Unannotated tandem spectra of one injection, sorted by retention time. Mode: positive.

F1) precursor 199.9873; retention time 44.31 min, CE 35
(94.905,9)|(98.039,4)|(129.114,2)|(140.155,3)|(157.805,4)|(158.943,100)|(179.029,4)|(181.875,6).

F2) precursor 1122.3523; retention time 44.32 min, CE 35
(565.785,5)|(666.285,14)|(778.088,5)|(790.136,29)|(867.591,6)|(878.135,53)|(879.006,3)|(890.014,56)|(950.390,9)|(970.113,6)|(990.106,100)|(991.014,38)|(1033.568,4)|(1049.465,8).

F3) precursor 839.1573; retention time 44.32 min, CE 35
(750.995,3)|(759.433,100)|(800.747,14)|(820.805,22)|(825.976,43).

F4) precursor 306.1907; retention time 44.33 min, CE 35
(168.896,54)|(172.037,49)|(235.140,100)|(243.182,26)|(265.119,61)|(282.953,73)|(288.010,59)|(288.733,37).

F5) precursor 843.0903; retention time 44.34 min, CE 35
(582.436,100)|(720.564,35).

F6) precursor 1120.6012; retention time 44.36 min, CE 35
(878.037,58)|(886.623,30)|(890.344,18)|(990.077,100)|(1010.499,27)|(1082.809,82)|(1102.808,55).

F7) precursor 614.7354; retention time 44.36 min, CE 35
(347.715,19)|(425.223,21)|(472.465,8)|(517.572,19)|(553.844,20)|(562.233,12)|(568.079,100)|(568.991,21)|(573.811,9)|(578.851,60)|(588.530,39)|(595.045,16)|(596.966,32)|(597.670,13).

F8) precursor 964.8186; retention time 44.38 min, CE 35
(277.933,100)|(605.478,26)|(671.064,21)|(761.469,43)|(951.056,31).

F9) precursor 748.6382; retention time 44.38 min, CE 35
(422.444,38)|(563.459,41)|(592.329,100)|(702.038,5)|(731.660,25).

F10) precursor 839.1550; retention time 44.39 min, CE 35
(745.492,100)|(777.520,96)|(807.489,97)|(815.849,25)|(821.778,63).

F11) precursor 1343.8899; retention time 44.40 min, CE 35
(506.017,62)|(752.918,100).

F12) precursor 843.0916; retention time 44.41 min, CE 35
(598.785,100)|(825.054,65).

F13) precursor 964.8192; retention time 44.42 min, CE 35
(321.219,13)|(537.418,8)|(746.823,38)|(757.291,7)|(848.755,12)|(933.024,100)|(935.212,22)|(942.909,39)|(943.763,87).

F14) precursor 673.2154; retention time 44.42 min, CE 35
(494.430,100)|(557.338,37)|(626.774,91).

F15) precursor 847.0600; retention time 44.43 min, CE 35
(829.457,100).

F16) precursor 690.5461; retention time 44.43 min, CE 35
(180.499,18)|(206.911,100)|(282.680,27)|(570.276,12)|(647.607,45).

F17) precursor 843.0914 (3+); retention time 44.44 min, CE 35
(1779.561,38)|(1857.907,26)|(1885.106,20)|(1938.684,87)|(1939.872,85)|(1942.777,50)|(1947.480,38)|(1953.272,41)|(1957.679,100)|(1961.381,48)|(1987.655,30)|(1989.188,18)|(1995.026,26)|(1998.100,74).

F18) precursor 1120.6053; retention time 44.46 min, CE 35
(666.457,15)|(779.289,11)|(1030.034,52)|(1048.037,100)|(1050.721,80)|(1091.749,24)|(1102.029,18).

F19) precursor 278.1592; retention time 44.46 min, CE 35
(179.135,24)|(203.965,4)|(214.831,53)|(216.992,14)|(219.083,23)|(220.869,12)|(222.121,7)|(236.999,7)|(241.773,35)|(243.093,95)|(250.958,10)|(260.062,100)|(261.173,41).

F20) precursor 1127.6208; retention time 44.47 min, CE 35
(863.295,10)|(902.567,100)|(938.512,11).

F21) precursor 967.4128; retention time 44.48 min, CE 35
(424.097,30)|(835.101,100).

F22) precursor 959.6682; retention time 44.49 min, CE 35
(402.251,17)|(568.388,100)|(695.077,12)|(860.232,19).

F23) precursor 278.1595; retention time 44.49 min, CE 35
(168.941,31)|(170.113,22)|(187.089,60)|(197.046,18)|(200.908,17)|(204.009,77)|(206.005,15)|(207.008,20)|(215.032,46)|(229.268,52)|(235.166,33)|(236.807,100)|(243.259,32)|(260.162,85).

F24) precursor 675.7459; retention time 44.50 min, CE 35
(329.288,65)|(485.204,14)|(556.105,26)|(597.127,35)|(602.038,68)|(615.492,87)|(620.590,85)|(629.924,100)|(631.823,62)|(633.810,44)|(639.483,25)|(645.197,48).

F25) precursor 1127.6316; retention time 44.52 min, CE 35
(731.417,18)|(929.046,22)|(1042.791,72)|(1067.863,100).

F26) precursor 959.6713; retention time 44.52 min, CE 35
(859.838,57)|(906.348,82)|(941.761,9)|(950.810,100).

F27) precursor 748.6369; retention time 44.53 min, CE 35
(284.799,18)|(411.138,35)|(452.307,25)|(609.756,37)|(617.452,25)|(644.513,100)|(648.849,46)|(663.014,38)|(686.766,29)|(712.301,31)|(712.940,23)|(723.469,26)|(730.417,22).

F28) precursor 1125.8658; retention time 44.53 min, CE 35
(662.225,23)|(806.083,30)|(1029.575,100).

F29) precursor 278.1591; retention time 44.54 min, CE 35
(143.060,4)|(165.149,8)|(189.005,4)|(201.124,5)|(204.036,9)|(214.970,26)|(225.249,5)|(231.112,6)|(236.120,6)|(236.823,4)|(242.785,100)|(250.215,4)|(260.175,46)|(261.146,16).

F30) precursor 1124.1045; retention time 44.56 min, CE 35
(857.971,30)|(991.296,55)|(992.275,54)|(1115.089,100).

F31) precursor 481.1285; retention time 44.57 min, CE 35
(239.079,21)|(286.956,18)|(311.216,41)|(367.962,22)|(392.469,20)|(403.321,28)|(408.444,17)|(413.297,17)|(418.298,26)|(424.930,37)|(445.033,18)|(462.541,100)|(463.345,70)|(464.311,26).

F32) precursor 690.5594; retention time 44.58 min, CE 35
(293.201,20)|(390.073,65)|(472.507,15)|(495.852,9)|(511.165,65)|(564.500,100)|(652.894,94)|(654.192,26)|(673.427,47).

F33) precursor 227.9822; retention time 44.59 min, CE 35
(183.014,2)|(186.952,100)|(191.045,3)|(192.217,3)|(209.107,4)|(209.908,9).

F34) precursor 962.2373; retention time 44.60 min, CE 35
(306.007,97)|(758.279,77)|(902.211,50)|(931.746,50)|(943.819,23)|(952.337,100).

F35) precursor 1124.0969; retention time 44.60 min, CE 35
(453.276,78)|(554.051,86)|(878.118,100).

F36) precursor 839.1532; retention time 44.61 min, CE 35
(244.010,23)|(346.766,26)|(535.876,100)|(796.793,35)|(799.270,22).

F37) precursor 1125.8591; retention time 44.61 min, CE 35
(558.210,42)|(983.809,50)|(1009.271,100).

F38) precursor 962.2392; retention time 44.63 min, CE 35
(544.722,100)|(723.686,12)|(843.976,22)|(916.662,10)|(923.645,27)|(939.115,64)|(940.177,66).

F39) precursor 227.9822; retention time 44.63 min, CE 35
(155.979,2)|(186.825,100)|(196.113,2)|(200.137,3)|(209.032,3)|(210.091,7).

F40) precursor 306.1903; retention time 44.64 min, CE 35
(97.118,9)|(164.168,10)|(171.200,14)|(186.910,12)|(210.917,13)|(245.885,13)|(257.017,8)|(260.126,8)|(264.128,12)|(264.857,13)|(270.838,49)|(275.999,13)|(288.272,38)|(289.135,100).

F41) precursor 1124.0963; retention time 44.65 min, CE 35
(730.952,26)|(1096.106,100).

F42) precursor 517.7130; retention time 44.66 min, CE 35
(433.460,74)|(474.118,42)|(479.121,14)|(485.485,25)|(499.538,100)|(509.059,77).

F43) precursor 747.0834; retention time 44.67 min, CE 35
(355.052,12)|(368.880,88)|(567.656,18)|(698.948,100)|(700.869,61)|(701.551,44)|(723.450,19).

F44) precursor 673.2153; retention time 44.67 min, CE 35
(252.147,20)|(440.294,12)|(534.805,35)|(577.169,81)|(600.753,52)|(609.074,12)|(611.242,8)|(627.127,29)|(629.492,66)|(645.835,44)|(655.565,100)|(658.465,19).

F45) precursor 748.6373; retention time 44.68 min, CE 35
(468.803,30)|(630.011,100)|(706.834,57)|(712.682,57)|(722.638,30)|(730.163,8)|(730.978,35)|(745.842,13).

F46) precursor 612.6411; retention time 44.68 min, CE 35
(357.285,53)|(503.037,100)|(539.665,86)|(566.375,85)|(594.168,73).

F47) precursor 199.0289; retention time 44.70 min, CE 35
(66.930,12)|(82.919,24)|(94.959,12)|(97.914,22)|(106.968,30)|(110.985,32)|(111.980,14)|(114.033,22)|(114.844,28)|(125.119,12)|(135.017,16)|(157.951,92)|(163.070,30)|(181.053,100).

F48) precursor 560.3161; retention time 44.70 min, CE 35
(363.266,10)|(374.277,20)|(404.363,19)|(424.786,11)|(433.023,29)|(464.043,13)|(464.681,25)|(470.687,38)|(520.489,58)|(522.114,13)|(530.865,19)|(540.008,95)|(551.995,35)|(554.109,100).

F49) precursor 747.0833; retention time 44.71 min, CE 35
(548.404,20)|(665.786,100)|(690.688,19)|(703.719,48)|(710.989,6)|(729.433,43)|(731.144,31).

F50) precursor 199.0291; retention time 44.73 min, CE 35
(83.000,26)|(85.075,16)|(94.899,17)|(96.929,24)|(99.974,12)|(107.007,15)|(111.028,13)|(114.065,16)|(121.040,14)|(138.946,9)|(157.936,74)|(162.943,14)|(180.145,17)|(181.075,100).

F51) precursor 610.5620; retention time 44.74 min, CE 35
(283.803,29)|(464.173,75)|(478.011,65)|(511.128,47)|(549.231,41)|(551.260,74)|(562.358,44)|(566.666,56)|(574.271,33)|(578.472,100)|(590.017,100)|(592.104,71)|(592.860,75)|(598.820,93).

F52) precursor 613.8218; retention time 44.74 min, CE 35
(294.960,27)|(443.889,23)|(471.229,15)|(554.752,10)|(568.020,22)|(576.994,74)|(595.262,100)|(596.573,30)|(600.536,47).

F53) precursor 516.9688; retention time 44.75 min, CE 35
(339.374,56)|(386.810,100)|(396.168,67)|(401.979,56)|(475.864,88)|(498.006,44)|(499.489,17)|(507.044,29).

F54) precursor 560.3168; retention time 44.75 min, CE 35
(180.870,9)|(493.222,9)|(505.125,14)|(508.683,5)|(514.937,6)|(531.393,100)|(541.386,31)|(542.149,13).

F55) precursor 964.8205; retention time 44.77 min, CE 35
(738.587,100)|(877.205,54)|(909.691,23)|(956.144,56).

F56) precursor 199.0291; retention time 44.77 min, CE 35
(72.061,5)|(82.912,14)|(93.006,7)|(99.966,10)|(106.988,13)|(114.126,12)|(120.922,12)|(125.094,5)|(135.138,15)|(154.980,5)|(157.991,100)|(163.127,15)|(170.984,6)|(181.087,66).

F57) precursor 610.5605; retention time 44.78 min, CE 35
(226.990,48)|(355.124,17)|(371.160,93)|(506.692,100)|(563.816,71)|(569.050,22).

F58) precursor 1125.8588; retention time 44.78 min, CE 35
(866.467,15)|(908.047,36)|(1107.422,100)|(1123.152,23).

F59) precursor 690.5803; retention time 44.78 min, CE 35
(643.696,90)|(671.996,100).

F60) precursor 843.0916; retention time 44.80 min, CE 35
(236.291,6)|(463.383,40)|(670.007,15)|(808.759,28)|(824.406,100).

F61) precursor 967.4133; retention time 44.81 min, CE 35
(491.562,8)|(524.309,42)|(653.141,45)|(661.098,27)|(780.229,11)|(912.797,11)|(921.276,40)|(927.421,71)|(949.867,42)|(956.050,100).

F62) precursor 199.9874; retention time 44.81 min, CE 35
(97.993,3)|(158.832,100)|(171.987,3)|(181.962,15)|(183.003,3).

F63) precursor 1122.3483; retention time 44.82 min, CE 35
(322.172,6)|(555.204,7)|(634.925,6)|(666.140,5)|(747.143,9)|(766.013,8)|(766.796,9)|(778.180,42)|(790.273,18)|(878.252,8)|(879.142,18)|(890.241,10)|(990.081,100)|(991.252,27).

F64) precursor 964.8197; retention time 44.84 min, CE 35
(457.912,45)|(847.893,95)|(888.857,76)|(908.952,35)|(946.194,100).

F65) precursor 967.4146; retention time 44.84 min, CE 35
(919.522,100)|(921.068,69)|(936.587,23)|(950.243,53).

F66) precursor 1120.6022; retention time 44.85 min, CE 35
(312.280,58)|(382.981,82)|(602.136,100)|(990.252,12)|(1001.476,61)|(1078.712,67).

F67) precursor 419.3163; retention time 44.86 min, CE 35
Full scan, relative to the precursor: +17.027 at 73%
(126.959,45)|(196.945,9)|(211.202,16)|(274.999,82)|(292.931,82)|(328.681,21)|(331.053,34)|(344.936,8)|(373.258,20)|(381.069,10)|(383.258,62)|(384.344,20)|(387.463,69)|(401.308,100).

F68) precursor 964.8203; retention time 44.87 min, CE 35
(522.258,45)|(889.588,100)|(917.182,93).

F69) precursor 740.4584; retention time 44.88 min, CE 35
(306.832,3)|(309.059,4)|(354.219,6)|(485.330,4)|(569.670,4)|(617.526,4)|(630.213,8)|(635.592,2)|(684.788,2)|(704.237,8)|(723.303,100).

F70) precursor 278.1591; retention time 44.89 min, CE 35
(109.027,9)|(141.176,9)|(186.888,10)|(203.999,29)|(207.008,9)|(214.905,95)|(219.056,14)|(229.111,19)|(234.995,8)|(236.300,47)|(237.088,7)|(248.879,12)|(259.962,100)|(261.071,75).

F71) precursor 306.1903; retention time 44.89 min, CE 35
(169.177,10)|(184.175,10)|(187.035,39)|(194.919,27)|(243.158,13)|(245.957,10)|(257.232,93)|(260.203,11)|(263.921,23)|(265.094,90)|(271.234,66)|(275.182,31)|(276.009,15)|(289.109,100).

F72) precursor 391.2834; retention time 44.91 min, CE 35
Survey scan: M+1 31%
(148.975,100)|(149.982,80)|(168.156,12)|(261.215,59)|(278.880,49)|(280.031,54)|(316.143,15)|(329.292,7)|(346.788,8)|(360.990,16)|(362.215,19)|(373.964,17)|(375.034,11)|(383.280,66).

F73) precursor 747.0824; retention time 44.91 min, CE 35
(628.419,53)|(652.703,65)|(683.006,70)|(706.064,25)|(711.179,61)|(730.789,14)|(733.657,100).

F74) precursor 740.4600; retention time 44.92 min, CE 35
(260.792,11)|(484.544,24)|(581.243,5)|(591.441,3)|(635.713,6)|(670.435,5)|(679.103,12)|(723.321,100)|(726.404,51).

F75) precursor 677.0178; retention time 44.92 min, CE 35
(491.742,79)|(615.731,35)|(633.958,35)|(639.020,28)|(647.443,100)|(650.647,27)|(659.989,15).

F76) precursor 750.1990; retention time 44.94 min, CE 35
(438.877,6)|(454.194,79)|(589.291,27)|(604.144,42)|(645.762,10)|(687.306,100)|(704.162,16)|(719.591,77).

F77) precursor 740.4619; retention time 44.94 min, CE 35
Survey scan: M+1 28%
(307.124,2)|(309.206,6)|(353.170,5)|(355.273,2)|(485.171,4)|(528.336,4)|(582.793,3)|(610.220,2)|(679.588,6)|(682.232,4)|(703.870,4)|(705.049,3)|(722.050,8)|(723.267,100).

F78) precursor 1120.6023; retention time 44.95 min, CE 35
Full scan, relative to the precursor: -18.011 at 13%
(369.902,40)|(766.157,12)|(776.206,9)|(890.315,15)|(970.450,10)|(989.807,6)|(1071.954,100)|(1078.356,12)|(1102.638,7)|(1111.142,65).

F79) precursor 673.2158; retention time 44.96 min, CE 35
(331.110,47)|(421.136,21)|(493.096,26)|(594.471,35)|(598.272,26)|(608.678,29)|(615.054,52)|(616.205,58)|(636.935,20)|(647.616,58)|(650.500,100)|(654.686,85)|(656.024,92)|(661.737,65).

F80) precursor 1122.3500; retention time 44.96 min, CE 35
(678.205,7)|(726.085,4)|(778.072,7)|(779.052,8)|(789.914,5)|(791.214,7)|(877.645,13)|(878.277,7)|(879.147,10)|(890.237,33)|(891.496,4)|(970.159,4)|(990.059,100)|(991.006,9).

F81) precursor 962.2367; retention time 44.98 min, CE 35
(837.688,45)|(913.185,42)|(918.817,22)|(925.989,100)|(947.902,22).

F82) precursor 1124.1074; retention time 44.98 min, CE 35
(350.289,100)|(425.849,6)|(640.407,49)|(733.220,19)|(810.467,22)|(891.782,28)|(992.156,14)|(1046.757,49).

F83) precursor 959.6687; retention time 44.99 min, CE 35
(708.392,59)|(717.656,97)|(766.483,18)|(851.407,100)|(875.563,56)|(879.763,30)|(881.240,62)|(895.807,30)|(936.881,18)|(940.789,18)|(942.333,15).

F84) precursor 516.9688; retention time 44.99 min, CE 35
(278.167,29)|(354.213,34)|(363.939,9)|(419.965,13)|(429.455,4)|(470.936,30)|(481.222,7)|(484.370,100)|(488.399,10)|(493.707,5)|(496.016,32)|(497.094,42)|(498.546,94)|(499.182,38).

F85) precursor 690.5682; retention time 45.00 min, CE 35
(337.178,65)|(343.410,100)|(635.601,32)|(642.027,56)|(672.491,57).

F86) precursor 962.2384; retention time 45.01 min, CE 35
(723.634,23)|(865.642,26)|(876.668,100)|(905.865,22)|(917.242,47)|(943.684,24)|(944.999,6).

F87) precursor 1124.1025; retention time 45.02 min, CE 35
(648.159,23)|(989.942,20)|(991.050,40)|(1008.437,23)|(1084.785,100)|(1088.784,16)|(1095.986,25).

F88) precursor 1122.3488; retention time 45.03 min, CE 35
(322.180,9)|(766.277,18)|(766.994,10)|(768.017,11)|(778.252,33)|(858.179,8)|(878.078,26)|(878.989,9)|(890.137,28)|(890.937,11)|(891.579,10)|(970.056,6)|(990.086,100)|(991.121,29).

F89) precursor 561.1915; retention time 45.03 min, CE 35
(404.059,11)|(451.279,6)|(497.274,5)|(514.866,11)|(520.192,35)|(525.264,10)|(532.791,20)|(538.153,56)|(539.313,11)|(543.003,14)|(544.143,19)|(549.061,100)|(559.493,19).

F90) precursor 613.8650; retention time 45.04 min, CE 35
(425.977,13)|(480.019,100)|(518.910,6)|(555.617,19)|(601.272,36).

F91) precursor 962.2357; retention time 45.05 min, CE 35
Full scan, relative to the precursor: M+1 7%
(791.229,68)|(816.799,62)|(903.055,100)|(925.849,41).

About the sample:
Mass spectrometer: LTQ-FT (Thermo Fisher Scientific)
Run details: blank injection
Data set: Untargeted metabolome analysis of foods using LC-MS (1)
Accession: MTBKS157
